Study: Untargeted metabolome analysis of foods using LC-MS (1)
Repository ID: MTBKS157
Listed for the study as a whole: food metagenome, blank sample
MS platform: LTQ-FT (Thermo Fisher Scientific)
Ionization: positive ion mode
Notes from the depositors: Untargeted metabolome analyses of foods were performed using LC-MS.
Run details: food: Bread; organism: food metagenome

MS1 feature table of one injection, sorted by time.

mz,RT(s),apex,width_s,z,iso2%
517.715,5879,1.3e4,329,-,-
1120.615,5879,1.3e4,49,-,-
516.972,5879,1.2e4,103,-,-
1124.103,5879,1.1e4,212,-,-
481.133,5879,9.2e3,72,-,-
732.447,5882,4.4e4,43,1,-
614.739,5882,1.2e4,298,-,-
959.679,5882,1.1e4,74,-,-
612.645,5882,9.8e3,35,-,-
986.738,5884,9.1e4,39,1,26
977.659,5884,4.3e4,102,-,-
955.591,5884,1.8e4,35,-,-
964.823,5884,1.4e4,72,-,-
791.550,5884,1.1e4,42,-,-
688.521,5884,9.9e3,18,-,-
610.565,5884,7.9e3,35,-,-
956.606,5887,1.1e4,90,-,-
715.424,5887,9.8e3,35,-,-
692.530,5894,2.2e4,93,-,-
688.420,5894,2.1e4,42,1,-
842.561,5894,1.2e4,53,-,-
340.285,5898,3.6e4,27,1,-
1094.840,5902,9.0e3,24,1,-
978.664,5906,2.2e4,87,-,-
445.121,5906,1.2e4,28,-,-
644.496,5906,9.8e3,20,-,-
675.455,5911,1.7e4,59,1,-
644.397,5911,1.3e4,35,-,-
852.556,5914,1.6e4,79,-,-
795.548,5914,8.1e3,34,-,-
720.549,5914,7.9e3,116,-,-
866.527,5918,7.9e3,59,-,-
860.570,5922,2.3e4,56,1,-
1279.912,5922,1.0e4,97,-,-
627.377,5922,1.0e4,25,-,-
600.374,5922,7.8e3,32,-,-
1016.690,5925,1.6e4,105,-,-
1251.907,5925,1.1e4,28,1,-
820.508,5925,1.0e4,38,-,-
672.580,5925,1.0e4,60,-,-
